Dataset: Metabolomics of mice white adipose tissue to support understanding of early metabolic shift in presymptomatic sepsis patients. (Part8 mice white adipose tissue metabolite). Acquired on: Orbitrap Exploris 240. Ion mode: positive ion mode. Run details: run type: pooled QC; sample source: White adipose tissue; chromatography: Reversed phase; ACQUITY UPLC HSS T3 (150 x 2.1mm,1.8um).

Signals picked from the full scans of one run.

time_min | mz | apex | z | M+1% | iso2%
5.58 | 208.133 | 2.7e5 | 1 | 16 | -
5.58 | 399.193 | 2.1e5 | 2 | 44 | -
5.58 | 604.331 | 1.8e5 | 3 | 112 | -
5.58 | 453.751 | 1.4e5 | - | - | -
5.58 | 349.154 | 1.4e5 | - | - | -
5.58 | 184.170 | 1.2e5 | - | - | -
5.58 | 287.993 | 6.9e4 | - | - | -
5.59 | 249.127 | 7.3e5 | - | - | -
5.59 | 384.772 | 5.8e5 | 2 | 44 | -
5.59 | 389.251 | 3.6e5 | 1 | 16 | -
5.59 | 418.753 | 2.8e5 | 2 | 40 | -
5.59 | 373.256 | 1.2e5 | - | - | -
5.59 | 361.245 | 8.3e4 | - | - | -
5.61 | 300.217 | 4.0e5 | - | - | -
5.61 | 221.170 | 3.4e5 | - | - | -
5.61 | 555.307 | 9.1e4 | - | - | -
5.61 | 417.246 | 9.0e4 | - | - | -
5.62 | 542.330 | 8.1e4 | - | - | -
5.63 | 260.160 | 3.0e5 | - | - | -
5.63 | 545.306 | 3.0e5 | 3 | 103 | -
5.63 | 480.257 | 3.0e5 | - | - | -
5.63 | 222.149 | 2.7e5 | 1 | 12 | -
5.63 | 100.112 | 9.6e4 | - | - | -
5.63 | 234.178 | 9.5e4 | - | - | -
5.63 | 242.150 | 8.6e4 | - | - | -
5.63 | 401.748 | 7.6e4 | - | - | -
5.64 | 203.139 | 1.3e5 | - | - | -
5.64 | 264.159 | 1.3e5 | - | - | -
5.64 | 344.685 | 1.0e5 | - | - | -
5.64 | 467.348 | 1.0e5 | - | - | -
5.64 | 136.112 | 8.5e4 | - | - | -
5.64 | 688.156 | 8.1e4 | - | - | -
5.65 | 253.118 | 6.5e5 | - | - | -
5.65 | 290.171 | 9.6e4 | - | - | -
5.65 | 673.676 | 8.9e4 | - | - | -
5.66 | 295.129 | 4.5e5 | - | - | -
5.66 | 673.246 | 1.1e5 | - | - | -
5.66 | 673.390 | 9.6e4 | - | - | -
5.66 | 673.533 | 8.1e4 | - | - | -
5.66 | 942.341 | 7.1e4 | - | - | -
